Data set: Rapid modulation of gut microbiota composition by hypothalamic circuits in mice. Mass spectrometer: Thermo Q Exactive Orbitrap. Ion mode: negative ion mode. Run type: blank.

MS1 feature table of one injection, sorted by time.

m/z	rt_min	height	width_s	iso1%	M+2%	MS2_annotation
132.9930	15.67	6.1e5	187	-	-
182.9818	15.67	3.3e5	135	-	-
93.0086	15.72	1.6e6	77	-	-
89.0251	15.72	1.6e6	55	-	-
61.9883	15.78	9.3e6	45	-	-
92.0076	15.78	3.8e6	58	-	-
91.0278	15.78	3.5e5	58	-	-
61.9883	15.88	7.9e6	16	-	-
92.0077	15.99	3.8e6	10	-	-
90.9806	15.99	2.4e5	13	-	-
91.0073	16.04	1.3e6	45	-	-
61.9884	16.10	8.0e6	26	-	-
92.0077	16.10	3.8e6	19	-	-
91.0015	16.10	1.4e6	67	-	-
75.0090	16.15	5.7e5	16	-	-
89.0251	16.20	1.6e6	26	4	2
68.9958	16.20	1.4e6	58	-	-
140.9873	16.20	6.0e5	673	-	-
166.9947	16.20	3.1e5	342	-	-
61.9883	16.36	8.6e6	22	-	-
91.0271	16.36	3.0e5	26	-	-
92.0076	16.42	4.1e6	23	-	-
61.9883	16.53	8.2e6	16	-	-
92.0078	16.53	3.8e6	16	-	-
61.9883	16.69	8.6e6	19	-	-
91.0005	16.69	6.2e5	58	-	-
90.9806	16.69	2.6e5	32	-	-
230.9986	16.69	2.3e5	306	-	-
182.9895	16.74	4.3e7	348	3	-
93.0086	16.74	1.7e6	48	-	-
91.0019	16.74	1.5e6	68	-	-
87.0094	16.74	8.7e5	48	-	-
132.9931	16.74	6.6e5	158	-	-
61.9883	16.85	8.2e6	13	-	-
75.0089	16.90	6.1e5	10	-	-
89.0251	16.96	1.8e6	42	-	-
75.0090	16.96	6.3e5	32	-	-
68.9958	17.01	1.4e6	26	-	-
144.9930	17.01	8.7e5	870	-	-
91.0044	17.12	1.7e8	58	2	-
228.9945	17.12	2.8e7	345	4	-
146.9672	17.12	9.3e6	80	-	-
245.9843	17.12	3.5e6	332	-	-
296.9814	17.12	1.1e6	339	-	-	C5H4F6NaO6-
146.9672	17.28	9.3e6	23	-	-
92.0077	17.33	4.0e6	55	-	-
90.9814	17.33	3.4e5	58	-	-
92.0077	17.60	3.9e6	19	-	-
89.0251	17.60	1.7e6	45	-	-
93.0086	17.60	1.7e6	48	-	-
91.0015	17.76	1.3e6	26	-	-
132.8691	17.81	2.1e6	36	-	-
126.9062	17.81	2.9e5	13	-	-
75.0090	17.92	6.1e5	45	-	-
90.9815	17.98	3.4e5	39	-	-
91.0283	17.98	2.4e5	26	-	-
91.0044	18.14	1.7e8	35	-	-
91.0274	18.19	3.7e5	29	-	-
68.9958	18.25	1.1e6	19	-	-
61.9883	18.30	7.7e6	42	-	-
93.0086	18.30	1.7e6	29	-	-
87.0094	18.30	8.7e5	32	-	-
128.9343	18.30	8.5e5	200	-	-
92.0076	18.35	3.9e6	26	-	-
132.8691	18.35	1.4e6	55	-	-
68.9958	18.51	1.0e6	16	-	-
91.0044	18.62	1.7e8	48	2	-
87.0094	18.84	9.2e5	16	3	-
75.0090	18.84	7.2e5	26	-	-
91.0275	18.89	3.4e5	36	-	-
132.8691	19.00	1.2e6	23	-	-
87.0094	19.00	9.0e5	32	-	-
89.0251	19.05	2.1e6	180	-	-
90.9807	19.11	3.0e5	32	-	-
75.0090	19.21	6.5e5	13	-	-
61.9883	19.27	7.5e6	55	-	-
146.9671	19.37	9.5e6	78	-	-
87.0093	19.37	9.6e5	23	4	-
75.0090	19.37	6.3e5	39	-	-
91.0044	19.43	1.7e8	42	-	-
105.0205	19.43	2.6e5	912	-	-
90.9805	19.59	2.9e5	32	-	-
132.8691	19.70	1.0e6	32	-	-
87.0094	19.70	9.4e5	68	-	-
92.0077	19.75	4.2e6	42	-	-
68.9958	19.75	9.0e5	49	-	-
91.0279	19.86	3.2e5	19	-	-
91.0044	19.91	1.7e8	39	0	-
61.9883	19.97	7.2e6	39	-	-
87.0095	20.07	7.8e5	26	-	-
75.0090	20.13	6.1e5	19	-	-
90.9808	20.29	3.7e5	39	-	-
75.0090	20.34	6.3e5	48	-	-
146.9671	20.45	9.3e6	19	-	-
92.0076	20.45	4.2e6	26	-	-
93.0086	20.45	1.9e6	145	-	-
132.8691	20.45	9.9e5	23	-	-
191.8560	20.45	3.4e5	387	-	-
91.0273	20.45	3.4e5	29	-	-
189.8589	20.56	2.1e6	435	-	-
91.0043	20.61	1.8e8	16	-	-
146.9672	20.61	9.3e6	16	-	-
187.8618	20.61	3.3e6	441	-	-
216.8773	20.61	8.8e5	341	-	-
185.8665	20.61	2.3e5	390	-	-
68.9958	20.66	8.1e5	39	-	-
61.9883	20.72	6.9e6	10	-	-
92.0077	20.77	3.7e6	13	-	-
91.0280	20.83	3.4e5	22	-	-
68.9956	20.88	6.9e5	26	-	-
91.0044	20.99	1.8e8	13	2	-
146.9672	21.04	8.7e6	19	0	-
132.8691	21.09	9.2e5	19	-	-
90.9812	21.09	3.4e5	32	-	-
61.9883	21.15	7.2e6	77	-	-
91.0015	21.20	1.5e6	35	-	-
91.0043	21.25	1.8e8	32	-	-
146.9672	21.41	9.2e6	23	-	-
92.0076	21.41	4.1e6	23	-	-
132.8691	21.41	1.0e6	26	-	-
128.9343	21.41	8.9e5	64	-	-
91.0275	21.41	3.6e5	35	-	-
75.0090	21.47	6.5e5	64	-	-
119.9483	21.52	6.0e5	651	-	-
146.9672	21.68	9.0e6	19	-	-
132.8691	21.84	9.5e5	64	-	-
90.9810	21.84	3.1e5	13	-	-
91.0275	22.00	3.2e5	39	-	-
68.9958	22.11	7.4e5	35	-	-
159.8797	22.11	2.5e5	370	-	-
91.0017	22.16	1.4e6	100	-	-
75.0089	22.16	6.2e5	19	-	-
91.0044	22.22	1.8e8	48	2	-
146.9672	22.22	9.2e6	48	-	-
87.0094	22.22	9.8e5	29	3	-
91.0284	22.38	2.8e5	16	-	-
75.0090	22.54	6.2e5	58	-	-
90.9803	22.54	2.3e5	16	-	-
61.9883	22.59	6.7e6	19	-	-
89.0251	22.59	2.1e6	51	-	-
87.0094	22.59	8.7e5	19	3	-
129.0570	22.59	2.6e5	793	-	-
128.9343	22.65	9.1e5	100	-	-
91.0276	22.70	3.5e5	52	-	-
91.0044	22.75	1.8e8	35	-	-
93.0086	22.75	1.9e6	42	-	-
132.8691	22.81	9.4e5	45	-	-
87.0094	22.91	9.4e5	32	-	-
92.9755	22.97	6.6e5	851	-	-
91.0044	23.02	1.8e8	16	-	-
89.0251	23.18	2.1e6	13	-	-
91.0043	23.24	1.8e8	42	2	-
126.9372	23.24	1.4e6	706	-	-
91.0016	23.40	1.5e6	103	-	-
146.9672	23.45	9.1e6	78	1	-
61.9883	23.45	7.3e6	32	-	-
87.0094	23.45	9.1e5	55	-	-
68.9958	23.45	8.0e5	16	-	-
94.9726	23.45	2.4e5	693	-	-
174.9570	23.45	2.4e5	177	-	-
92.0076	23.50	4.2e6	23	-	-
91.0284	23.50	3.4e5	19	-	-
132.8691	23.56	2.1e6	20	-	-
91.0275	23.61	3.5e5	26	-	-
68.9958	23.67	6.3e5	13	-	-
209.9196	23.77	2.4e5	62	-	-
92.0076	23.83	4.1e6	29	-	-
192.9295	23.83	1.4e6	39	3	39
68.9958	23.83	6.6e5	19	-	-
90.9811	23.83	3.5e5	68	-	-
228.9050	23.83	2.5e5	42	-	-
218.8767	23.83	2.4e5	55	-	-
89.0251	23.88	1.8e6	19	-	-
226.9096	23.88	6.2e5	42	-	-
146.9246	23.88	5.0e5	42	-	-
245.8948	23.94	1.5e6	97	-	-
260.9159	23.94	2.4e5	58	-	-
247.8925	23.94	2.2e5	91	-	-
216.8810	23.99	3.2e5	36	-	-
90.9805	23.99	2.3e5	23	-	-
89.0251	24.10	1.9e6	13	-	-
243.8993	24.15	4.1e6	97	-	-
93.0086	24.15	1.9e6	78	-	-
132.8691	24.32	9.1e5	32	-	-
91.0044	24.37	1.7e8	35	-	-
146.9672	24.42	8.4e6	26	-	-
89.0251	24.42	2.0e6	35	2	17
68.9958	24.48	7.2e5	29	-	-
93.0086	24.74	1.7e6	16	-	-
75.0090	24.74	5.6e5	55	-	-
89.0251	24.96	1.8e6	100	-	-
90.9804	24.96	3.1e5	19	-	-
182.9862	24.96	3.0e5	32	-	-
91.0044	25.01	1.8e8	45	0	1
146.9672	25.01	8.7e6	29	-	-
92.0077	25.01	4.1e6	58	-	-
126.9372	25.01	1.2e6	161	4	-
132.8691	25.06	1.2e6	22	-	-
68.9958	25.06	7.7e5	26	-	-
91.0277	25.06	3.5e5	55	-	-
